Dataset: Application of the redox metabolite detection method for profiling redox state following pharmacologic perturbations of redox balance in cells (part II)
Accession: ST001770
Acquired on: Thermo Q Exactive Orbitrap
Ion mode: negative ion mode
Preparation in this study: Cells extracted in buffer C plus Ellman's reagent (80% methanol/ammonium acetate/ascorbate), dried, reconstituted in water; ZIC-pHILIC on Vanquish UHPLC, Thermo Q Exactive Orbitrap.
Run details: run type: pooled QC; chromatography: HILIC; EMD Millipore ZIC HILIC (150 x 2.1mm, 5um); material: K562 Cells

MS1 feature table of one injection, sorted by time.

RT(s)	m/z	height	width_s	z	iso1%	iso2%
5	100.986	4.1e5	9	-	-	-
8	137.941	1.1e5	82	-	-	-
14	122.968	3.4e5	12	-	-	-
23	100.986	4.4e5	17	-	-	-
26	393.958	4.3e4	39	-	-	-
27	73.030	4.2e5	39	-	-	-
29	122.968	3.8e5	15	-	-	-
33	152.989	3.5e4	42	-	-	-
38	86.000	9.3e4	6	-	-	-
39	122.968	3.5e5	42	-	-	-
44	100.986	4.1e5	8	-	-	-
44	150.002	3.9e4	28	-	-	-
47	207.945	4.4e4	60	-	-	-
48	273.917	4.4e4	24	-	-	-
48	313.910	3.5e4	20	-	-	-
51	146.966	4.4e5	19	-	-	-
51	238.913	4.2e4	21	-	-	-
51	289.891	3.7e4	10	-	-	-
51	366.814	3.7e4	27	-	-	-
53	89.024	3.2e5	55	-	-	-
53	350.840	4.0e4	34	-	-	-
54	244.875	1.6e5	46	-	-	-
54	316.891	8.6e4	31	-	-	-
54	86.000	3.4e5	7	-	-	-
54	138.911	3.4e5	44	-	-	-
54	114.934	3.3e5	46	-	-	-
54	178.903	2.4e5	46	-	-	-
54	136.892	2.2e5	20	-	-	-
54	118.927	1.8e5	36	-	-	-
54	133.945	1.7e5	13	-	-	-
54	216.854	1.4e5	7	-	-	-
54	161.914	1.4e5	6	-	-	-
54	201.906	1.3e5	7	-	-	-
54	256.846	1.3e5	4	-	-	-
54	195.906	1.2e5	43	-	-	-
54	156.921	1.1e5	40	-	-	-
54	284.868	9.8e4	48	-	-	-
54	290.945	9.1e4	41	-	-	-
54	135.895	7.4e4	21	-	-	-
54	99.926	7.3e4	45	-	-	-
54	272.883	7.3e4	20	-	-	-
54	278.829	7.0e4	3	-	-	-
54	194.877	6.1e4	39	-	-	-
54	130.931	5.9e4	81	-	-	-
54	115.921	4.6e4	7	-	-	-
54	328.017	4.6e4	18	-	-	-
54	154.885	3.8e4	30	-	-	-
54	82.954	3.7e4	7	-	-	-
54	192.912	3.7e4	43	-	-	-
54	105.989	3.5e4	45	-	-	-
57	150.002	3.7e4	42	-	-	-
59	300.842	4.9e4	37	-	-	-
60	260.849	5.7e4	35	-	-	-
67	100.986	3.9e5	7	-	-	-
76	246.930	4.7e4	21	-	-	-
78	74.994	4.1e4	37	-	-	-
78	105.960	3.6e4	38	-	-	-
80	140.966	4.1e4	31	-	-	-
82	294.904	1.7e5	39	-	-	-
82	222.915	4.1e4	25	-	-	-
84	120.057	3.9e4	26	-	-	-
86	117.929	3.8e5	9	-	-	-
86	122.968	3.2e5	11	-	-	-
89	100.986	4.2e5	13	-	-	-
89	400.869	6.3e4	32	-	-	-
89	72.970	3.7e4	37	-	-	-
89	440.861	3.7e4	21	-	-	-
90	416.843	5.0e4	24	-	-	-
91	156.943	5.7e4	15	-	-	-
95	416.762	5.9e4	4	-	-	-
96	465.305	1.6e5	6	1	29	-
97	746.516	4.7e5	15	-	-	-
97	788.554	4.5e5	9	-	-	-
97	834.531	3.8e5	9	-	-	-
97	760.520	3.5e5	11	-	-	-
97	887.569	3.2e5	9	1	50	-
97	863.569	2.8e5	11	-	-	-
97	762.514	2.7e5	9	1	37	-
97	786.534	2.5e5	11	-	-	-
97	720.501	2.5e5	9	-	-	-
97	889.586	2.0e5	9	-	-	-
97	909.554	1.6e5	9	-	-	-
97	745.506	1.6e5	9	-	-	-
97	911.569	1.5e5	9	-	-	-
97	776.555	1.3e5	11	-	-	-
97	463.265	1.2e5	5	-	-	-
97	287.143	1.1e5	5	-	-	-
97	698.517	7.8e4	19	-	-	-
97	393.770	7.5e4	6	2	68	-
97	379.754	6.7e4	6	-	-	-
97	449.249	6.4e4	6	-	-	-
97	225.186	4.6e4	5	-	-	-
97	240.059	4.1e4	5	-	-	-
97	309.101	4.0e4	9	-	-	-
97	695.466	3.7e4	6	-	-	-
97	299.044	3.6e4	6	-	-	-
99	489.278	1.3e5	7	-	-	-
99	429.374	4.5e4	6	-	-	-
99	337.311	3.7e4	9	-	-	-
100	716.527	4.7e5	21	1	39	-
100	842.562	4.7e5	19	1	55	-
100	819.494	4.6e5	9	-	-	-
100	239.060	4.5e5	14	-	-	-
100	852.518	4.2e5	9	1	45	-
100	714.512	3.5e5	15	1	48	-
100	701.431	3.5e5	11	-	-	-
100	894.591	3.1e5	11	-	-	-
100	536.505	3.0e5	10	1	32	11
100	243.124	2.8e5	9	1	13	-
100	700.533	2.4e5	21	-	-	-
100	866.497	2.0e5	11	-	-	-
100	87.727	2.0e5	9	-	-	-
100	896.606	1.7e5	9	-	-	-
100	740.527	1.6e5	11	-	-	-
100	825.497	1.6e5	9	-	-	-
100	441.253	1.5e5	9	-	-	-
100	688.496	1.5e5	15	1	39	-
100	644.601	1.4e5	12	1	45	-
100	365.343	1.4e5	8	1	36	-
100	816.544	1.3e5	9	-	-	-
100	381.232	1.1e5	9	-	-	-
100	791.491	1.1e5	6	-	-	-
100	272.119	9.2e4	8	-	-	-
100	367.359	7.5e4	8	-	-	-
100	473.283	7.4e4	8	-	-	-
100	274.125	7.3e4	6	2	38	-
100	425.258	7.2e4	6	-	-	-
100	697.296	6.9e4	4	-	-	-
100	509.289	6.2e4	17	-	-	-
100	417.769	5.8e4	6	-	-	-
100	280.135	5.5e4	6	-	-	-
100	465.289	4.6e4	8	-	-	-
100	698.489	4.4e4	13	-	-	-
100	227.129	3.9e4	4	-	-	-
100	599.501	3.7e4	6	-	-	-
100	660.460	3.6e4	6	-	-	-
100	619.438	3.6e4	6	-	-	-
100	508.474	3.4e4	6	-	-	-
101	687.451	4.1e5	8	1	43	-
101	353.201	3.7e5	11	-	-	-
101	673.485	2.5e5	12	1	37	13
101	313.079	2.1e5	11	-	-	-
101	534.489	1.9e5	10	1	51	-
101	340.204	1.9e5	11	-	-	-
101	545.385	1.8e5	9	1	31	-
101	309.280	1.1e5	12	-	-	-
101	641.445	9.6e4	13	1	33	-
101	321.211	6.6e4	9	-	-	-
101	485.279	6.2e4	6	-	-	-
102	775.505	3.8e5	9	-	-	-
102	866.561	3.6e5	17	1	51	-
102	892.576	2.5e5	13	1	48	-
102	397.227	2.3e5	10	1	18	-
102	336.328	2.3e5	13	-	-	-
102	337.206	2.3e5	11	1	13	-
102	91.178	2.2e5	26	-	-	-
102	113.061	2.2e5	11	-	-	-
102	806.560	2.1e5	21	1	58	-
102	840.546	1.9e5	11	-	-	-
102	91.176	1.9e5	28	-	-	-
102	645.452	1.5e5	16	-	-	-
102	559.365	1.4e5	7	1	57	-
102	834.590	1.1e5	9	-	-	-
102	91.289	1.1e5	17	-	-	-
102	88.063	1.1e5	21	-	-	-
102	325.167	1.0e5	5	-	-	-
102	698.561	9.7e4	9	1	30	-
102	832.611	9.0e4	9	-	-	-
102	259.111	8.7e4	6	-	-	-
102	311.296	8.0e4	8	-	-	-
102	298.156	7.7e4	6	-	-	-
102	655.424	7.6e4	6	-	-	-
102	673.439	7.3e4	8	-	-	-
102	313.165	5.7e4	6	-	-	-
102	266.119	5.7e4	4	-	-	-
102	307.265	5.6e4	6	-	-	-
102	675.452	5.2e4	6	-	-	-
102	659.456	5.0e4	6	-	-	-
102	339.328	4.6e4	8	-	-	-
102	224.028	4.2e4	6	-	-	-
102	646.616	4.0e4	6	-	-	-
102	315.075	3.8e4	4	-	-	-
102	689.431	3.6e4	4	-	-	-
102	303.233	3.5e4	6	-	-	-
103	699.500	3.3e5	15	-	-	-
103	327.234	1.2e5	11	-	-	-
104	806.596	4.0e5	30	1	52	-
104	778.566	3.9e5	13	-	-	-
104	804.580	3.1e5	26	-	-	-
104	269.249	2.2e5	17	-	-	-
104	223.028	2.1e5	14	-	-	-
104	671.467	2.0e5	16	1	57	-
104	872.606	1.4e5	19	-	-	-
104	388.156	1.1e5	11	1	29	-
104	94.068	1.1e5	23	-	-	-
104	88.062	9.3e4	19	-	-	-
104	672.500	8.9e4	17	-	-	-
104	94.067	8.3e4	21	-	-	-
104	388.253	8.0e4	11	-	-	-
104	354.204	7.5e4	9	-	-	-
104	435.958	5.4e4	9	-	-	-
104	236.105	5.2e4	6	-	-	-
104	329.249	5.1e4	6	-	-	-
104	419.258	5.0e4	9	-	-	-
105	616.474	1.7e5	15	-	-	-
106	241.217	4.4e5	14	-	-	-
106	260.992	4.0e5	10	-	-	-
106	180.013	3.9e5	11	-	-	-
106	761.551	3.8e5	15	1	36	-
106	369.981	2.0e5	8	-	-	-
106	506.979	1.9e5	10	-	-	-
106	297.244	1.8e5	16	-	-	-
106	305.019	1.7e5	9	-	-	-
106	852.582	1.6e5	13	-	-	-
106	265.029	1.6e5	8	-	-	-
106	299.259	1.5e5	10	-	-	-
106	294.180	1.4e5	18	-	-	-
106	293.143	1.2e5	6	2	46	-
106	735.535	1.0e5	13	-	-	-
106	334.002	9.8e4	6	-	-	-
106	697.484	8.6e4	12	-	-	-
106	438.991	8.4e4	13	-	-	-
106	267.233	8.1e4	15	-	-	-
106	407.166	8.1e4	7	-	-	-
106	269.213	7.5e4	6	-	-	-
106	94.753	6.1e4	9	-	-	-
107	275.980	3.4e5	9	-	-	-
108	391.025	3.8e5	10	-	-	-
108	317.990	3.6e5	10	-	-	-
108	393.023	3.2e5	11	-	-	-
108	279.233	3.0e5	16	-	-	-
108	224.002	2.4e5	9	-	-	-
108	291.125	2.4e5	8	-	-	-
108	818.973	2.2e5	9	-	-	-
108	485.992	2.1e5	7	-	-	-
108	276.988	2.0e5	12	-	-	-
108	435.252	1.6e5	14	-	-	-
108	779.569	1.6e5	19	-	-	-
108	271.228	1.6e5	11	-	-	-
108	168.966	1.5e5	9	-	-	-
108	416.948	1.5e5	11	-	-	-
108	123.999	1.4e5	9	-	-	-
108	248.080	1.4e5	11	-	-	-
108	259.985	1.3e5	9	-	-	-
108	420.034	1.1e5	6	-	-	-
108	522.284	1.1e5	10	-	-	-
108	426.987	1.1e5	9	-	-	-
108	225.186	1.1e5	6	-	-	-
108	481.038	1.0e5	7	-	-	-
108	412.972	1.0e5	4	-	-	-
108	646.456	8.7e4	15	-	-	-
108	327.181	8.3e4	9	-	-	-
108	337.013	8.2e4	9	-	-	-
108	236.125	7.5e4	6	-	-	-
108	337.331	7.5e4	6	-	-	-
108	315.254	7.4e4	12	-	-	-
108	524.300	7.0e4	11	-	-	-
108	277.145	6.1e4	6	-	-	-
108	133.087	6.0e4	9	-	-	-
108	244.997	5.7e4	9	-	-	-
109	440.953	3.6e5	9	1	23	-
109	508.906	1.3e5	9	-	-	-
109	322.998	9.2e4	11	-	-	-
109	382.999	9.1e4	11	-	-	-
109	492.963	8.3e4	7	-	-	-
110	274.000	4.5e5	9	-	-	-
110	334.994	3.8e5	9	1	21	-
110	522.922	3.2e5	7	1	31	-
110	290.991	2.1e5	9	-	-	-
110	167.005	1.9e5	11	-	-	-
110	365.015	1.9e5	6	-	-	-
110	874.623	1.8e5	30	-	-	-
110	177.092	1.4e5	11	-	-	-
110	478.294	1.4e5	17	1	38	-
110	583.346	1.4e5	11	-	-	-
110	242.221	9.9e4	6	-	-	-
110	251.013	9.4e4	6	-	-	-
110	298.156	8.8e4	4	-	-	-
110	377.009	8.1e4	6	-	-	-
110	599.321	7.9e4	11	-	-	-
110	457.237	7.6e4	11	-	-	-
110	221.155	7.3e4	7	-	-	-
110	239.201	5.9e4	9	-	-	-
110	295.228	5.8e4	11	-	-	-
111	584.358	3.5e5	15	1	31	-
111	480.310	2.1e5	17	1	17	-
112	456.973	3.7e5	10	1	28	41
112	436.284	2.3e5	14	-	-	-
112	464.315	1.2e5	17	-	-	-
112	354.102	1.1e5	6	-	-	-
112	639.901	1.1e5	11	-	-	-
112	269.139	9.7e4	6	-	-	-
112	235.134	9.1e4	13	-	-	-
112	251.483	8.4e4	4	-	-	-
112	617.477	8.3e4	6	-	-	-
112	597.306	6.0e4	11	-	-	-
112	437.268	5.5e4	11	-	-	-
112	220.147	5.5e4	4	-	-	-
112	395.020	4.4e4	6	-	-	-
112	394.026	4.4e4	6	-	-	-
112	503.974	4.2e4	6	-	-	-
112	262.988	4.1e4	9	-	-	-
112	243.197	3.5e4	4	-	-	-
113	582.343	3.3e5	12	-	-	-
113	349.977	2.2e5	11	-	-	-
113	551.956	5.2e4	9	-	-	-
113	313.165	4.4e4	6	-	-	-
114	258.008	2.6e5	5	-	-	-
114	185.155	2.4e5	13	-	-	-
114	409.237	1.6e5	15	-	-	-
114	332.975	1.3e5	9	-	-	-
114	365.118	1.1e5	6	-	-	-
114	116.960	1.0e5	9	-	-	-
114	147.030	1.0e5	9	-	-	-
114	320.102	9.3e4	9	-	-	-
114	343.261	9.3e4	6	-	-	-
114	329.234	9.2e4	5	-	-	-
114	376.973	6.3e4	6	-	-	-
114	281.060	5.4e4	6	-	-	-
114	422.013	5.0e4	4	-	-	-
114	642.490	3.5e4	6	-	-	-
116	498.290	3.4e5	12	1	29	-
116	542.347	5.2e4	9	-	-	-
117	158.127	1.7e5	17	-	-	-
117	805.583	1.6e5	11	-	-	-
117	117.929	1.4e5	9	-	-	-
117	129.056	1.2e5	9	-	-	-
117	367.065	1.2e5	8	-	-	-
117	356.960	1.0e5	6	-	-	-
117	554.312	6.5e4	9	-	-	-
117	437.287	6.2e4	9	-	-	-
117	371.067	5.6e4	16	-	-	-
117	309.101	4.4e4	4	-	-	-
117	236.105	4.2e4	4	-	-	-
117	280.237	3.8e4	6	-	-	-
118	354.962	2.0e5	9	-	-	-
119	182.964	2.0e5	106	-	-	-
119	426.969	1.5e5	15	-	-	-
119	192.119	1.2e5	9	-	-	-
119	483.170	8.4e4	10	-	-	-
119	369.069	8.4e4	4	-	-	-
119	311.084	8.1e4	6	-	-	-
119	306.994	7.3e4	6	-	-	-
119	226.181	6.6e4	4	-	-	-
120	433.049	1.9e5	8	-	-	-
120	253.145	8.4e4	24	-	-	-
121	689.176	4.6e5	8	1	31	-
121	396.087	4.1e5	9	1	9	-
121	158.061	4.0e5	11	-	-	-
121	74.006	2.3e5	11	-	-	-
121	195.103	2.2e5	9	-	-	-
121	790.530	2.0e5	6	-	-	-
121	333.593	1.9e5	9	-	-	-
121	144.111	1.9e5	17	-	-	-
121	83.274	1.9e5	9	-	-	-
121	256.117	1.8e5	8	-	-	-
121	389.027	1.4e5	6	-	-	-
121	243.992	1.3e5	6	-	-	-
121	544.179	1.2e5	6	1	47	-
121	530.070	1.2e5	8	-	-	-
121	238.109	9.3e4	6	-	-	-
121	453.284	8.4e4	6	-	-	-
121	207.139	8.0e4	58	-	-	-
121	220.147	7.2e4	9	-	-	-
122	431.068	8.8e4	9	-	-	-
123	641.214	2.4e5	6	1	55	-
123	356.077	1.8e5	9	-	-	-
123	395.066	1.5e5	12	1	31	-
123	341.282	1.3e5	12	1	17	-
123	114.038	1.3e5	11	-	-	-
123	250.145	1.2e5	22	-	-	-
123	230.997	1.1e5	5	-	-	-
123	645.453	9.8e4	3	-	-	-
123	333.059	8.3e4	6	-	-	-
123	430.145	8.0e4	7	-	-	-
123	141.092	7.5e4	30	-	-	-
123	224.083	7.2e4	3	-	-	-
123	525.119	7.1e4	11	-	-	-
123	294.135	5.8e4	19	-	-	-
123	241.145	5.6e4	23	-	-	-
123	337.331	5.1e4	4	-	-	-
123	341.196	4.8e4	6	-	-	-
124	448.308	4.3e5	13	1	39	-
125	242.176	2.8e5	9	1	21	-
125	744.558	1.1e5	24	-	-	-
125	789.521	1.1e5	9	-	-	-
125	229.135	1.0e5	9	-	-	-
125	778.565	1.0e5	17	-	-	-
125	717.531	8.8e4	11	-	-	-
125	102.056	8.8e4	89	-	-	-
125	351.034	8.1e4	7	-	-	-
125	700.504	7.7e4	15	-	-	-
125	315.081	6.3e4	6	-	-	-
125	173.118	5.7e4	9	-	-	-
125	226.181	5.4e4	7	-	-	-
125	305.097	4.9e4	9	-	-	-
125	221.118	4.9e4	11	-	-	-
125	381.204	4.2e4	9	-	-	-
125	234.158	3.9e4	11	-	-	-
125	311.223	3.9e4	6	-	-	-
